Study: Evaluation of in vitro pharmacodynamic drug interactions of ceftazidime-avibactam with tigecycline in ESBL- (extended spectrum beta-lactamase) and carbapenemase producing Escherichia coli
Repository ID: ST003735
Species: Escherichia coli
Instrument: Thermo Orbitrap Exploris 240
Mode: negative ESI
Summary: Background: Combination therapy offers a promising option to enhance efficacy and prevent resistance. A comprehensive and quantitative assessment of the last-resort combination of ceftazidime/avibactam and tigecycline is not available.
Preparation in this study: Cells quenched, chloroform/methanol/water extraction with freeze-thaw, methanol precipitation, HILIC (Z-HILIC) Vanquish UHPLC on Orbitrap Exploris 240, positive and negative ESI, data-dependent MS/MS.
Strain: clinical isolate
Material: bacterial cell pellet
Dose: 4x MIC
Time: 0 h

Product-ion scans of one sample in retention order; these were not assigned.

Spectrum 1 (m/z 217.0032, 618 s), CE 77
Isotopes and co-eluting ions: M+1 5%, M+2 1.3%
59.0139/100
110.9451/5
154.1763/4
174.9929/24
217.0042/9

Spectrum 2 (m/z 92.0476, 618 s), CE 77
65.5974/11
92.0476/100

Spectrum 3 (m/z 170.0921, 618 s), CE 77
101.6774/85
101.7657/69
121.0255/67
153.0649/100

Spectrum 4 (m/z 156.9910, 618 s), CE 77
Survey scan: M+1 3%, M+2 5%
59.0140/100

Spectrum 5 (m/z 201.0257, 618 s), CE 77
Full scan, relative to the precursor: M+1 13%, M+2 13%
59.0139/100
104.9821/5
157.0365/7
201.0255/6

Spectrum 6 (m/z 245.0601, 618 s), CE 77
61.9885/62
141.1155/11
160.0829/100
219.2094/12

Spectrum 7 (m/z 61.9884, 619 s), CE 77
45.9935/7
61.9885/100

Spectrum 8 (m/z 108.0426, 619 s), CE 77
55.4633/2
77.0286/100
108.0426/46

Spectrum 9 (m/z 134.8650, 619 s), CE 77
44.9675/4
120.8334/6
134.8655/100

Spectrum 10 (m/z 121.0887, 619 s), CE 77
42.9240/14
49.0055/16
64.9453/13
121.0889/100

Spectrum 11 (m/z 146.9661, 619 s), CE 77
45.9935/3
61.9885/100

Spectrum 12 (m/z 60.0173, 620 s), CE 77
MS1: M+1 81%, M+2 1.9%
60.0173/100

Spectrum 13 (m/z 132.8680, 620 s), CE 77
40.3763/4
50.6681/4
75.8460/5
77.1914/4
132.8681/100

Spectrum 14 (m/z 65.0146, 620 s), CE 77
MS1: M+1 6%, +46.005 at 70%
43.5794/5
65.0147/100

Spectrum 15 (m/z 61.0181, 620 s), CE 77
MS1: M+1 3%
61.0182/100

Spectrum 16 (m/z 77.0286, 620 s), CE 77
44.6364/10
62.1080/9
68.4821/9
77.0286/100

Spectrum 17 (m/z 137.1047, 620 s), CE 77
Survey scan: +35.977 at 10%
94.9808/14
116.0858/9
137.1048/100

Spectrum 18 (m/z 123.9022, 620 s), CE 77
43.7264/9
43.7603/8
54.8631/11
61.6981/8
67.7640/9
94.0302/13
123.9023/100

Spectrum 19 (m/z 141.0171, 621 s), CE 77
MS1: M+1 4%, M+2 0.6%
59.0139/100

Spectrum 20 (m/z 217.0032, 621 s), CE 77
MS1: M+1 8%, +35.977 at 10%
59.0139/100
83.4304/4
95.1350/4
174.9927/29
187.6027/4
217.0033/7

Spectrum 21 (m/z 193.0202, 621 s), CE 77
43.4789/8
49.3444/8
61.9884/100
83.4624/10
108.0426/11
121.5943/8
126.6253/8

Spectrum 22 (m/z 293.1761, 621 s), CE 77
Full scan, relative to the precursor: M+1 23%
110.9832/9
220.1472/46
221.1548/100
236.1048/45
271.9700/10
274.8833/16

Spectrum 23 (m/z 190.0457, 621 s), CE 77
54.3351/15
55.1259/16
73.7899/16
75.6331/14
77.0284/35
92.5791/17
93.4726/19
108.0428/100

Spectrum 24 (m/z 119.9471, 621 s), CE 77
61.9884/100
114.7505/8

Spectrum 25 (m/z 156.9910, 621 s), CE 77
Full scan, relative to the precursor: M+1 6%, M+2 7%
41.4176/4
59.0139/100
60.1485/4
66.3317/3
97.8120/4
130.7581/3

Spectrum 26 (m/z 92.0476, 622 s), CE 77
64.9624/12
65.0148/16
92.0478/100

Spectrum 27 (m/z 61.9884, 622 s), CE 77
45.9935/6
61.9885/100

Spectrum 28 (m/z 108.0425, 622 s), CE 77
65.5349/4
77.0286/100
78.4206/4
95.9559/4
108.0426/51

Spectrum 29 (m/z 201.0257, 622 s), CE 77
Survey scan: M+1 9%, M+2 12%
53.0525/3
58.5701/4
59.0139/100
77.3181/4
150.6619/3
187.4539/4
201.0250/7

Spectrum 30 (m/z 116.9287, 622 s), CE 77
49.2696/9
70.1079/8
71.3896/7
73.0298/15
79.5878/7
92.2969/7
99.9262/41
116.9285/100
